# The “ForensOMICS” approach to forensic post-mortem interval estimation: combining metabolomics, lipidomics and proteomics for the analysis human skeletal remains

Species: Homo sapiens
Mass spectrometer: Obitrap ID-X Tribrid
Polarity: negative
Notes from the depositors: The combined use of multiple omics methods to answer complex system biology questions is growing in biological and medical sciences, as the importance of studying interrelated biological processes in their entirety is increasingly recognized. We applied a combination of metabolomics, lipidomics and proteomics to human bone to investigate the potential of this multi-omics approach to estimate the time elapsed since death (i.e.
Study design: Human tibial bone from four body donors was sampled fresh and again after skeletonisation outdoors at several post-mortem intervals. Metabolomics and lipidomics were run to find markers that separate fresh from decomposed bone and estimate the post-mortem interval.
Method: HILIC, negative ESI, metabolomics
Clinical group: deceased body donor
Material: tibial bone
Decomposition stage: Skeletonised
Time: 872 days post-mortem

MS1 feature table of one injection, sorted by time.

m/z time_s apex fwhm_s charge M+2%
516.313 167 3.9e5 3 1 -
564.264 167 3.7e5 7 - -
750.495 167 3.5e5 4 1 21
403.287 167 3.5e5 8 - -
465.302 168 6.2e6 6 1 4
355.157 168 3.9e6 6 1 -
587.505 168 7.6e5 7 1 -
436.378 168 6.2e5 9 1 -
400.305 168 4.4e5 5 1 -
741.604 168 4.4e5 5 1 -
439.352 168 5.2e5 6 1 -
511.471 169 1.9e6 6 1 7
409.330 170 5.7e6 6 1 4
676.475 171 5.8e5 9 - -
377.271 172 1.9e7 16 1 2
643.459 172 4.2e5 6 - -
467.372 172 3.3e6 7 1 -
639.460 172 4.0e5 16 - -
580.529 172 4.0e5 6 1 -
537.487 173 4.4e6 5 1 9
659.448 173 4.7e6 9 1 11
727.435 173 1.3e6 9 1 17
923.733 173 4.7e5 10 1 -
563.502 174 4.1e7 7 1 8
622.503 174 1.2e6 9 1 -
405.266 174 1.1e6 11 1 -
585.485 174 7.4e5 7 - -
641.515 174 4.9e5 7 1 -
370.295 175 9.8e5 6 - -
795.422 175 4.6e5 9 - -
677.458 175 4.4e5 13 - -
411.204 176 4.9e5 7 1 -
539.430 178 7.9e6 9 1 7
613.520 178 3.0e6 9 1 14
627.482 178 1.7e6 8 1 11
553.445 178 6.5e5 11 - -
607.417 178 4.6e5 7 1 -
565.445 179 4.7e7 9 - -
609.471 179 5.2e6 13 1 -
381.172 179 3.1e6 10 1 5
589.518 179 2.8e6 3 1 14
615.460 179 2.3e6 9 1 -
633.432 179 2.3e6 17 1 10
1131.897 179 8.0e5 7 1 34
457.388 179 7.9e5 4 1 -
544.311 179 5.2e5 17 1 -
701.419 179 5.2e5 17 1 -
634.473 179 4.7e5 10 - -
636.518 179 4.7e5 6 1 -
551.430 179 4.7e5 18 1 -
602.440 179 3.9e5 5 1 -
639.537 179 3.9e5 6 1 -
583.456 179 3.8e5 7 1 -
905.705 179 3.5e5 10 1 -
573.450 179 2.2e6 9 1 -
597.506 180 4.8e5 7 1 -
566.448 180 1.7e7 9 - -
648.518 180 2.7e6 5 1 10
423.346 180 1.1e6 5 1 -
557.456 180 1.0e6 28 1 -
495.404 180 6.1e5 13 1 -
635.486 180 5.1e5 19 - -
493.388 180 3.5e5 9 - -
579.461 181 1.5e6 8 1 -
1157.913 181 1.1e6 10 1 -
521.419 181 8.4e5 16 1 -
636.484 181 6.1e5 7 1 -
384.310 181 5.5e5 6 1 -
641.476 181 5.1e5 12 1 -
591.461 181 4.9e7 23 1 -
592.490 181 1.4e6 6 1 -
633.471 181 1.0e6 10 - -
549.450 182 9.3e5 11 1 10
370.273 182 5.8e5 5 1 -
367.242 183 9.2e5 8 1 43
571.434 183 7.8e5 9 1 -
394.261 183 5.0e5 12 - -
628.441 184 4.3e6 7 1 15
601.421 184 2.7e6 6 1 30
1183.928 184 9.0e5 16 1 -
627.437 184 5.1e6 9 - -
654.456 185 4.5e6 10 1 -
1159.923 185 5.8e5 12 1 -
369.172 186 8.2e5 6 1 -
751.443 190 3.8e5 12 1 -
1185.943 192 1.0e6 15 1 -
423.346 194 5.0e5 5 1 -
575.466 196 4.0e6 12 1 -
1187.959 197 3.0e6 8 1 31
678.492 197 6.9e5 6 - -
693.401 197 5.1e5 6 1 -
593.522 197 3.9e5 24 - -
691.446 197 3.7e5 13 1 19
753.458 198 1.4e6 8 1 21
707.469 198 5.2e5 7 1 -
678.454 198 3.7e5 16 1 -
656.472 199 6.0e6 6 1 10
629.453 200 6.3e6 6 1 36
729.451 200 8.8e5 35 - -
797.438 200 4.3e5 32 1 -
